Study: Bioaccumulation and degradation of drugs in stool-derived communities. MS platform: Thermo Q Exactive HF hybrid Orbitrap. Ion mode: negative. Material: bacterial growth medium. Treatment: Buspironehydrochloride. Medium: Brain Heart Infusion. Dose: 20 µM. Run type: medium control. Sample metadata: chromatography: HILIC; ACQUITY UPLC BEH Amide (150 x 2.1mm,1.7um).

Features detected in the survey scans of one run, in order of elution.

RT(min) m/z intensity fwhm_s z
0.80 112.964 2.7e5 7 -
0.80 240.088 2.2e5 5 -
0.80 299.016 1.8e5 4 -
0.80 260.078 1.7e5 6 -
0.80 439.256 1.7e5 8 -
0.80 187.061 1.6e5 3 -
0.80 212.093 1.6e5 13 -
0.80 285.182 1.5e5 4 -
0.80 137.035 1.5e5 5 -
0.80 297.145 1.5e5 9 -
0.80 150.055 1.3e5 2 -
0.80 605.182 1.3e5 2 -
0.81 156.030 5.1e5 2 -
0.81 283.008 4.4e5 4 -
0.81 132.867 2.4e5 8 -
0.81 169.017 2.3e5 4 -
0.81 371.125 2.2e5 5 -
0.81 113.008 2.0e5 6 -
0.81 457.068 1.9e5 4 -
0.81 249.019 1.8e5 4 -
0.81 345.135 1.5e5 3 -
0.81 281.115 1.5e5 4 -
0.81 239.104 1.5e5 6 -
0.82 480.172 1.1e6 3 1
0.82 331.156 8.2e5 3 -
0.82 151.006 7.5e5 5 -
0.82 295.109 6.6e5 2 -
0.82 182.028 4.3e5 9 -
0.82 324.010 3.5e5 5 -
0.82 257.078 3.3e5 5 -
0.82 227.089 3.2e5 4 -
0.82 197.056 3.2e5 3 -
0.82 269.151 3.1e5 7 -
0.82 467.097 3.1e5 3 -
0.82 509.209 3.0e5 4 -
0.82 266.115 3.0e5 3 -
0.82 157.050 2.9e5 4 -
0.82 214.072 2.7e5 5 -
0.82 179.034 2.5e5 4 -
0.82 420.182 2.5e5 4 -
0.82 127.997 2.0e5 5 -
0.82 133.013 1.8e5 5 -
0.82 154.087 1.8e5 4 -
0.82 94.029 1.8e5 5 -
0.82 354.082 1.7e5 6 -
0.82 286.177 1.6e5 7 -
0.82 179.119 1.5e5 4 -
0.82 271.021 1.5e5 8 -
0.82 241.041 1.4e5 5 -
0.82 311.125 1.3e5 7 -
0.82 349.013 1.3e5 14 -
0.82 216.088 1.4e6 7 -
0.82 229.119 1.3e6 8 1
0.82 342.204 1.1e6 5 -
0.82 301.141 1.0e6 5 1
0.82 374.144 8.1e5 4 1
0.82 243.135 7.7e5 5 1
0.82 283.130 7.3e5 7 -
0.82 194.045 5.6e5 4 -
0.82 112.016 5.6e5 4 -
0.82 357.167 4.3e5 6 -
0.82 328.156 4.3e5 3 -
0.82 257.067 4.3e5 8 -
0.82 269.114 3.2e5 6 -
0.82 256.950 3.1e5 4 -
0.82 148.043 2.8e5 8 -
0.82 410.210 2.7e5 4 -
0.82 372.183 2.6e5 4 -
0.82 290.107 2.6e5 5 -
0.82 226.018 2.4e5 10 -
0.82 413.209 2.4e5 5 -
0.82 171.029 2.3e5 5 -
0.82 316.119 2.2e5 3 -
0.82 232.028 2.1e5 3 -
0.82 427.225 2.0e5 4 -
0.82 265.096 1.9e5 3 -
0.82 446.292 1.9e5 5 -
0.82 274.094 1.7e5 8 -
0.82 285.146 1.6e5 7 -
0.82 144.943 1.6e5 6 -
0.82 154.998 1.5e5 5 -
0.82 415.168 1.4e5 3 -
0.82 289.141 1.4e5 2 -
0.82 72.775 1.4e5 3 -
0.83 425.209 5.8e5 6 1
0.83 247.109 2.9e5 4 -
0.83 88.039 2.3e5 8 -
0.83 228.088 1.9e5 5 -
0.83 315.922 1.7e5 7 -
0.83 134.864 1.5e5 9 -
0.83 218.997 1.5e5 5 -
0.84 246.991 3.7e5 3 -
0.84 424.225 3.0e5 2 -
0.84 102.019 2.6e5 5 -
0.84 168.066 1.9e5 9 -
0.84 444.157 1.3e5 2 -
0.85 425.173 7.0e5 3 1
0.85 254.067 5.4e5 4 -
0.85 200.056 2.8e5 4 -
0.85 303.099 2.6e5 8 -
0.85 119.035 2.2e5 3 -
0.85 343.207 2.0e5 8 -
0.85 189.096 1.9e5 5 -
0.85 217.065 1.9e5 5 -
0.85 128.959 1.6e5 13 -
0.85 304.048 1.6e5 6 -
0.85 155.001 1.6e5 5 -
0.85 297.109 1.5e5 7 -
0.85 538.294 1.4e5 2 -
0.85 447.192 1.4e5 3 -
0.85 332.059 8.5e5 5 -
0.85 110.997 7.9e5 5 -
0.85 231.077 7.6e5 6 1
0.85 192.050 6.1e5 5 -
0.85 199.072 2.2e5 7 -
0.85 149.024 2.2e5 5 -
0.85 432.145 1.7e5 3 -
0.85 487.144 1.7e5 2 -
0.85 188.073 1.4e5 4 -
0.86 389.052 4.5e5 9 -
0.86 262.097 3.9e5 5 -
0.86 291.187 1.5e5 3 -
0.86 361.096 1.5e5 5 -
0.86 153.066 1.5e5 5 -
0.86 112.040 1.5e5 5 -
0.86 242.067 1.4e5 6 -
0.86 303.131 1.3e5 3 -
0.86 397.119 1.3e5 3 -
0.86 183.039 1.2e5 5 -
0.87 325.120 1.0e6 7 1
0.87 134.046 8.0e5 6 -
0.87 114.019 5.8e5 7 -
0.87 129.018 4.8e5 6 -
0.87 75.008 3.5e5 8 -
0.87 288.109 3.0e5 8 -
0.87 304.079 2.6e5 6 -
0.87 135.010 2.5e5 9 -
0.87 215.067 2.4e5 3 -
0.87 237.088 2.4e5 3 -
0.87 173.926 2.0e5 4 -
0.87 239.997 1.9e5 5 -
0.87 321.110 1.4e5 6 -
0.87 359.078 1.3e5 5 -
0.87 234.061 1.3e5 2 -
0.87 289.120 1.3e5 2 -
0.87 253.083 4.9e5 5 -
0.87 296.082 4.7e5 5 -
0.87 288.092 3.9e5 5 -
0.87 601.159 2.8e5 4 -
0.87 334.056 2.7e5 6 -
0.87 143.046 2.2e5 6 -
0.87 391.184 1.4e5 6 -
0.87 264.094 1.4e5 4 -
0.88 169.061 9.1e5 5 -
0.88 318.110 8.2e5 6 1
0.88 272.125 7.5e5 5 -
0.88 89.004 2.2e5 5 -
0.88 567.247 1.9e5 4 -
0.88 227.117 1.6e5 6 -
0.88 105.016 1.5e5 3 -
0.88 160.935 1.3e5 4 -
0.89 241.083 1.4e6 5 1
0.89 272.104 1.1e6 6 1
0.89 538.210 7.4e5 4 1
0.89 173.062 3.9e5 6 -
0.89 241.131 3.1e5 3 -
0.89 79.956 1.9e5 7 -
0.89 468.247 1.2e6 4 1
0.89 341.044 7.6e5 4 1
0.89 143.034 5.9e5 6 -
0.89 182.045 5.4e5 9 -
0.89 355.076 4.3e5 4 -
0.89 301.083 3.2e5 4 1
0.89 242.093 1.5e5 5 -
0.89 354.128 1.2e5 3 -
0.90 194.996 5.4e5 7 -
0.90 279.057 2.8e5 5 -
0.90 80.964 2.8e5 5 -
0.91 260.104 1.3e6 5 1
0.91 277.060 1.0e6 6 -
0.91 286.141 8.6e5 5 -
0.91 483.211 7.5e5 4 1
0.91 197.129 5.1e5 5 -
0.91 276.112 4.0e5 11 -
0.91 204.087 2.6e5 4 -
0.91 502.231 2.5e5 4 -
0.91 308.081 1.7e5 5 -
0.91 779.293 1.5e5 3 -
0.91 306.110 1.5e5 5 -
0.91 271.021 1.4e5 4 -
0.92 275.104 1.4e6 4 -
0.92 309.109 1.1e6 4 1
0.92 505.230 9.9e5 4 1
0.92 482.262 8.9e5 5 1
0.92 158.045 8.1e5 11 -
0.92 219.077 6.5e5 6 1
0.92 277.096 6.0e5 5 -
0.92 514.231 6.0e5 4 1
0.92 263.104 5.9e5 8 -
0.92 386.115 3.4e5 2 -
0.92 171.946 3.3e5 2 -
0.92 142.050 3.3e5 12 -
0.92 181.098 3.1e5 6 -
0.92 99.044 2.2e5 5 -
0.92 181.061 2.1e5 4 -
0.92 279.093 2.0e5 3 -
0.92 271.040 1.8e5 4 -
0.92 537.166 1.7e5 3 -
0.92 181.995 1.7e5 5 -
0.92 237.035 1.5e5 5 -
0.92 219.068 1.5e5 2 -
0.92 166.982 1.5e5 7 -
0.92 278.109 1.5e5 5 -
0.92 478.220 1.4e5 3 -
0.92 116.920 1.3e5 4 -
0.92 288.073 1.2e5 3 -
0.92 331.115 1.4e6 3 -
0.92 247.099 8.1e5 2 -
0.92 60.279 5.7e5 5 -
0.92 385.070 5.7e5 3 -
0.92 60.280 5.6e5 5 -
0.92 242.117 5.0e5 4 -
0.92 140.035 4.9e5 6 -
0.92 159.029 4.8e5 11 -
0.92 213.124 3.4e5 5 -
0.92 248.078 3.3e5 6 -
0.92 386.157 3.1e5 4 -
0.92 198.023 2.7e5 6 -
0.92 184.097 2.7e5 5 -
0.92 517.231 2.7e5 3 -
0.92 169.098 2.4e5 4 -
0.92 596.331 2.2e5 3 -
0.92 264.037 1.9e5 3 -
0.92 85.029 1.9e5 7 -
0.92 206.012 1.8e5 4 -
0.92 230.067 1.8e5 4 -
0.92 192.023 1.4e5 14 -
0.92 269.006 1.3e5 3 -
0.92 229.937 1.3e5 5 -
0.93 181.050 1.3e6 5 -
0.93 202.072 1.1e6 5 -
0.93 186.040 1.1e6 7 -
0.93 190.076 8.2e5 3 -
0.93 271.095 6.3e5 4 -
0.93 287.125 5.9e5 15 -
0.93 282.128 5.8e5 6 -
0.93 245.984 5.6e5 3 -
0.93 362.136 4.3e5 2 -
0.93 79.956 4.1e5 6 -
0.93 80.964 4.1e5 5 -
0.93 144.959 3.1e5 3 -
0.93 276.055 2.9e5 7 -
0.93 122.975 2.5e5 15 -
0.93 130.992 2.0e5 10 -
0.93 444.199 1.8e5 4 -
0.93 242.050 1.8e5 5 -
0.94 330.167 1.1e6 4 -
0.94 94.994 6.1e5 6 -
0.94 114.024 4.6e5 3 -
0.94 152.986 4.1e5 7 -
0.94 161.026 3.1e5 3 -
0.94 92.995 2.9e5 11 -
0.94 273.092 2.7e5 4 -
0.94 205.029 1.6e5 3 -
0.94 426.244 1.6e5 8 -
0.94 185.045 1.6e5 6 -
0.94 232.975 1.3e6 3 -
0.94 172.061 1.2e6 11 -
0.94 363.141 6.1e5 2 -
0.94 316.152 6.1e5 4 -
0.94 231.967 4.2e5 3 -
0.94 229.952 4.2e5 3 -
0.94 318.137 3.3e5 3 -
0.94 182.118 3.1e5 10 -
0.94 138.019 2.6e5 6 -
0.94 241.974 2.3e5 2 -
0.94 253.093 1.8e5 2 -
0.95 201.038 1.3e6 3 -
0.95 366.177 1.2e6 2 1
0.95 179.056 1.1e6 4 -
0.95 87.008 1.1e6 5 -
0.95 460.231 9.4e5 2 -
0.95 156.030 7.3e5 3 -
0.95 89.260 6.5e5 4 -
0.95 71.013 4.5e5 5 -
0.95 323.007 4.3e5 2 -
0.95 244.968 4.3e5 5 -
0.95 99.925 3.7e5 8 -
0.95 223.020 3.7e5 11 -
0.95 255.026 3.5e5 5 -
0.95 129.030 2.2e5 3 -
0.95 171.066 2.2e5 3 -
0.95 246.098 1.8e5 3 -
0.96 281.099 9.2e5 4 -
0.96 332.096 6.9e5 3 -
0.96 308.135 6.4e5 3 -
0.96 88.788 6.2e5 5 -
0.96 160.061 5.4e5 5 -
0.96 157.011 4.8e5 4 -
0.96 128.071 4.6e5 4 -
0.96 299.080 4.3e5 7 -
0.96 415.220 3.7e5 2 -
0.96 88.040 3.3e5 3 -
0.96 254.080 1.2e6 4 -
0.96 186.045 1.0e6 5 -
0.96 316.121 9.9e5 4 -
0.96 290.034 5.2e5 4 -
0.96 278.981 3.7e5 2 -
0.96 149.070 3.7e5 6 -
0.96 258.008 3.6e5 6 -
0.96 410.249 2.8e5 10 -
0.96 305.023 2.4e5 9 -
0.96 214.072 2.2e5 6 -
0.97 263.125 7.1e5 4 -
0.97 229.033 6.2e5 3 -
0.97 72.992 3.4e5 9 -
0.97 259.001 3.3e5 9 -
0.97 408.168 2.4e5 3 -
0.98 209.004 4.1e5 9 -
0.98 146.082 3.8e5 4 -
0.98 256.077 2.9e5 4 -
0.98 118.473 2.1e5 2 -
0.98 392.204 1.0e6 3 -
0.98 260.970 9.4e5 5 -
0.98 98.024 9.0e5 4 -
0.98 135.026 4.3e5 8 -
0.98 232.028 2.7e5 9 -
0.99 210.016 4.8e5 18 -
0.99 211.008 4.0e5 11 -
1.00 165.022 6.4e5 12 -
1.00 260.023 3.4e5 5 -
1.00 206.915 3.2e5 4 -
1.00 258.031 3.0e5 5 -
1.01 289.968 3.1e5 4 -
1.01 395.149 3.0e5 5 -
1.01 265.093 3.0e5 6 -
1.01 100.003 3.0e5 4 -
1.01 147.100 2.2e5 5 -
1.01 354.204 1.3e6 15 1
1.01 128.034 1.1e6 14 -
1.01 116.663 1.0e6 5 -
1.01 220.065 6.7e5 12 -
1.01 345.039 2.3e5 4 -
1.02 472.230 6.7e5 5 -
1.02 390.180 5.2e5 10 -
1.02 273.002 4.8e5 5 -
1.02 128.071 3.7e5 4 -
1.03 216.944 1.3e6 7 -
1.03 347.194 6.6e5 4 -
1.03 257.947 6.4e5 7 -
1.03 235.046 4.9e5 4 -
1.03 341.088 4.2e5 7 -
1.03 271.963 4.1e5 5 -
1.03 112.963 3.1e5 12 -
1.03 211.067 2.6e5 4 -
1.03 409.246 1.1e6 17 -
1.03 231.012 6.9e5 8 -
1.03 345.094 5.5e5 5 -
1.03 73.040 3.8e5 4 -
1.03 449.205 3.2e5 3 -
1.03 263.044 2.5e5 6 -
1.03 412.122 2.2e5 5 -
1.04 209.070 6.3e5 5 -
1.04 185.006 2.8e5 5 -
1.04 226.995 1.9e5 5 -
1.05 236.088 3.6e5 6 -
1.05 299.016 1.5e5 9 -
1.05 117.027 1.2e6 4 -
1.05 128.931 6.0e5 7 -
1.05 273.073 4.9e5 4 -
1.05 123.027 4.6e5 4 -
1.05 131.071 1.2e5 2 -
1.06 226.072 1.2e6 5 1
1.06 329.192 4.9e5 7 -
1.06 397.034 3.8e5 4 -
1.06 231.068 2.3e5 3 -
1.07 399.189 8.8e5 3 1
1.07 215.103 6.2e5 8 -
1.07 181.098 6.0e5 5 -
1.07 176.997 4.3e5 41 -
1.07 227.067 3.5e5 6 -
1.07 365.097 3.4e5 5 -
1.07 179.997 2.8e5 4 -
1.07 287.087 2.5e5 5 -
1.07 130.992 2.1e5 8 -
1.07 323.014 2.1e5 2 -
1.07 433.176 1.9e5 4 -
1.07 233.084 1.7e5 4 -
1.07 356.048 1.6e5 3 -
1.07 204.981 1.4e5 5 -
1.07 235.926 1.3e5 3 -
1.07 161.026 1.3e5 7 -
1.07 289.012 1.3e5 2 -
1.07 343.151 1.3e6 8 1
1.07 425.241 1.0e6 11 1
1.07 501.200 5.9e5 3 -
1.07 470.172 4.8e5 5 -
1.07 535.187 3.7e5 3 -
1.07 453.163 2.9e5 2 -
1.07 272.162 2.3e5 5 -
